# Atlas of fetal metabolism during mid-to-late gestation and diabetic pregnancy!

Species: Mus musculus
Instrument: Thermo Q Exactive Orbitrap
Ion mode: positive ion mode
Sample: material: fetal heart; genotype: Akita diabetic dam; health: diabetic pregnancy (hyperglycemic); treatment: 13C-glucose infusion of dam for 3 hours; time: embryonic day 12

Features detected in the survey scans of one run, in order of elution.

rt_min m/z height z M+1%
27.02 129.066 4.2e3 - -
27.08 212.131 2.3e4 - -
27.08 212.125 1.8e4 - -
27.08 319.166 4.1e3 - -
27.13 212.137 1.1e4 - -
27.19 171.120 6.3e3 - -
27.19 380.337 4.4e3 - -
27.25 216.232 1.0e4 - -
27.25 408.368 4.6e3 - -
27.25 140.071 4.0e3 - -
27.36 327.077 5.3e3 - -
27.36 294.133 4.6e3 - -
27.36 212.164 4.4e3 - -
27.36 223.169 4.4e3 - -
27.36 188.958 4.2e3 - -
27.42 291.272 4.7e3 - -
27.42 251.127 4.1e3 - -
27.47 275.091 4.4e3 - -
27.59 209.153 4.4e3 - -
27.59 229.199 4.2e3 - -
27.70 222.149 4.0e3 - -
27.82 171.138 2.0e4 - -
